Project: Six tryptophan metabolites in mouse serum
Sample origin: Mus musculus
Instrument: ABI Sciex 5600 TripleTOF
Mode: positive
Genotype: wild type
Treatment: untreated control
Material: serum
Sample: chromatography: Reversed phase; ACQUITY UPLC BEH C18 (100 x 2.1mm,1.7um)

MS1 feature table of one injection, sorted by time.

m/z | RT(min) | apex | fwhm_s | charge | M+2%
172.9763 | 3.64 | 9.5e1 | 17 | - | -
185.0790 | 3.68 | 7.7e2 | 26 | - | -
272.1226 | 3.68 | 1.8e2 | 19 | - | -
473.2720 | 3.72 | 2.0e2 | 40 | - | -
314.1654 | 3.72 | 1.9e2 | 45 | - | -
254.1363 | 3.76 | 1.6e3 | 12 | - | -
173.0792 | 3.76 | 4.4e2 | 19 | - | -
490.3040 | 3.76 | 2.7e2 | 17 | - | -
487.2858 | 3.76 | 2.3e2 | 21 | - | -
195.0630 | 3.76 | 2.3e2 | 19 | - | -
330.1622 | 3.76 | 2.0e2 | 36 | - | -
130.1588 | 3.76 | 1.5e2 | 21 | - | -
136.9275 | 3.76 | 1.2e2 | 21 | - | -
123.9651 | 3.76 | 9.1e1 | 38 | - | -
225.0736 | 3.80 | 1.6e3 | 21 | - | -
371.2066 | 3.80 | 4.4e2 | 19 | - | -
503.2839 | 3.80 | 4.3e2 | 7 | - | -
274.0149 | 3.80 | 3.8e2 | 17 | - | -
554.3600 | 3.80 | 3.7e2 | 7 | - | -
358.1953 | 3.80 | 3.5e2 | 17 | - | -
345.1859 | 3.80 | 3.3e2 | 31 | - | -
539.3782 | 3.80 | 2.8e2 | 33 | - | -
187.0721 | 3.80 | 2.7e2 | 17 | - | -
581.3907 | 3.80 | 2.6e2 | 21 | - | -
210.9290 | 3.80 | 2.4e2 | 12 | - | -
498.3559 | 3.80 | 2.0e2 | 17 | - | -
299.1833 | 3.80 | 1.7e2 | 17 | - | -
101.0597 | 3.84 | 3.5e2 | 26 | - | -
193.9256 | 3.84 | 2.4e2 | 38 | - | -
684.4597 | 3.84 | 2.1e2 | 21 | - | -
315.1433 | 3.84 | 1.6e2 | 12 | - | -
233.9823 | 3.84 | 1.5e2 | 12 | - | -
431.2267 | 3.84 | 1.1e2 | 33 | - | -
575.3391 | 3.92 | 3.1e2 | 14 | - | -
206.0441 | 3.92 | 3.1e2 | 10 | - | -
642.4481 | 3.92 | 2.7e2 | 45 | - | -
757.5284 | 3.92 | 1.8e2 | 33 | - | -
663.4285 | 3.92 | 1.5e2 | 33 | - | -
545.3295 | 3.92 | 1.5e2 | 40 | - | -
727.4852 | 3.96 | 5.3e2 | 12 | - | -
